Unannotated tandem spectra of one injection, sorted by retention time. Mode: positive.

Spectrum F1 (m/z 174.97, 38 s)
**50-100%** 138.95,140.96,156.96
**20-50%** 46.25,90.91,115.97,116.93,125.47,141.97,174.98

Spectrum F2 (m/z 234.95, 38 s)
**50-100%** 73.49,168.92,174.99,180.92,208.93,216.95
**20-50%** 150.91,167.91,183.91,213.94

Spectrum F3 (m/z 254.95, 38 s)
**50-100%** 198.93,216.94,234.95
**20-50%** 180.92,199.93,208.92,217.93,236.95,239.94,252.96

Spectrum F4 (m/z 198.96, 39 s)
**50-100%** 120.95,134.94,138.95,140.97,156.96,158.97,174.98,176.98
**20-50%** 70.42,177.98

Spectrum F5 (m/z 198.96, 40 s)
**50-100%** 120.95,138.95,156.96,174.97
**20-50%** 51.97,104.85,116.94,168.93,176.98,194.99

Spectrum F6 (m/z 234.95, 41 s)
**50-100%** 167.92,234.95
**20-50%** 55.60,132.90,160.91,165.94,172.96,190.42,216.95,232.98

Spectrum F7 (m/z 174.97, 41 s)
**50-100%** 156.96,174.98
**20-50%** 97.95,104.69,108.96,120.95,125.97,129.96,138.95,142.98

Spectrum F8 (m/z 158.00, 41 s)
**50-100%** 88.95,98.96,115.97,120.94,124.97,133.97,135.00
**20-50%** 116.96,125.48,135.98

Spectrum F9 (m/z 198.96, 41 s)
**50-100%** 156.96,174.97
**20-50%** 102.02,116.93,122.50,122.95,134.94,138.95,148.94,177.00

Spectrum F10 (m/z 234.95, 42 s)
**50-100%** 198.93,216.94,234.95
**20-50%** 134.95,139.60,140.97,168.92,200.08,211.92,233.43

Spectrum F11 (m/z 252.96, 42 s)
**50-100%** 234.95
**20-50%** 198.93,200.93,216.94,217.95,252.95
**5-20%** 175.93,180.92,236.94,242.93

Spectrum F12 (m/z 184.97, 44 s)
**50-100%** 133.98,142.98,163.96
**20-50%** 106.96,115.97,124.97,134.48,134.94,143.99,156.97

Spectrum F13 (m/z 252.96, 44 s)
**50-100%** 234.95
**20-50%** 183.92,198.93,199.93,216.94
**5-20%** 56.98,203.92,230.93,235.95,239.93

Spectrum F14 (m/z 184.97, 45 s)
**50-100%** 133.98
**20-50%** 88.95,97.96,97.97,106.96,115.97,124.98,142.98,163.96,174.98

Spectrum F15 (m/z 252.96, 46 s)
**50-100%** 234.95
**20-50%** 134.94,167.91,180.92,198.93,216.94,236.94,252.95
**5-20%** 182.94,235.95

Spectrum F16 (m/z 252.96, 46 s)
**50-100%** 198.93,216.94,234.95
**20-50%** 165.91,208.94,217.94,230.93,236.95,252.95
**5-20%** 134.94

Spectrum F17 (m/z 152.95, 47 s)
**50-100%** 116.93,134.94,135.94,152.95
**20-50%** 74.65,116.98,127.00,127.30,136.96,136.97

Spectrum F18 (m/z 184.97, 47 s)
**50-100%** 106.96,133.98
**20-50%** 63.53,113.27,115.97,134.48,134.94,134.98,142.98,156.98

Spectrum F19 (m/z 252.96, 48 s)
**50-100%** 198.93,216.94,234.95
**20-50%** 96.81,180.92,199.94,200.92,217.92,236.94,252.96

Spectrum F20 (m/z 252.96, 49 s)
**50-100%** 198.93,234.95
**20-50%** 180.92,199.93,216.94,236.95,252.95
**5-20%** 160.91,199.93,218.94

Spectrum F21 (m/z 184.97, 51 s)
**50-100%** 106.96,115.97,124.97,133.98,145.95
**20-50%** 88.95,138.95,142.98,143.99,174.98

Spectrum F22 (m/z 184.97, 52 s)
**50-100%** 97.96,106.96,108.96,115.97,116.93,124.97,125.47,133.98,136.94,142.98

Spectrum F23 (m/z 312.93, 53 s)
**50-100%** 258.89,260.90,276.91,294.92
**20-50%** 108.09,190.11,211.39,247.89,283.87,290.90

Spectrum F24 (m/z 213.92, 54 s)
**50-100%** 88.95,106.97,133.98,134.94,142.98,145.95
**20-50%** 127.94,137.45,154.96,156.96

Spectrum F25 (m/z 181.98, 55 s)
**50-100%** 88.95,98.95,115.97,124.97,132.94,133.98,138.97,163.96
**20-50%** 106.97,134.49

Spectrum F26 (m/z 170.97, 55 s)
**50-100%** 116.93,124.97,133.98
**20-50%** 89.94,97.99,110.98,115.96,130.96,142.98,152.95

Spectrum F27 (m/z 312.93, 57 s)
**50-100%** 258.90,276.91,294.92
**20-50%** 181.89,234.96,245.91,278.89,283.91,290.90,299.37

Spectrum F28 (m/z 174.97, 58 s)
**50-100%** 156.97,174.97
**20-50%** 57.69,113.24,115.97,116.97,120.95,133.97,138.95,154.97

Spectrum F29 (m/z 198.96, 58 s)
**50-100%** 120.95,138.95,138.97,156.96,174.97,176.98
**20-50%** 134.94,136.99,140.95,177.99

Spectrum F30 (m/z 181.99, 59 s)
**50-100%** 88.95,97.96,115.97,133.98
**20-50%** 116.93,120.05,134.49,134.94,142.96,145.49

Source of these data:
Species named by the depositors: Actinomyces
MS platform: maXis
Study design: Fractions of extracts from 39 marine-derived actinomycete bacterial strains were analysed by LC-MS for natural product discovery. Solvent blanks are interspersed between samples. No experimental comparison is designed.
Dataset: ICBG Stuffs Upload
Keywords: proteomics
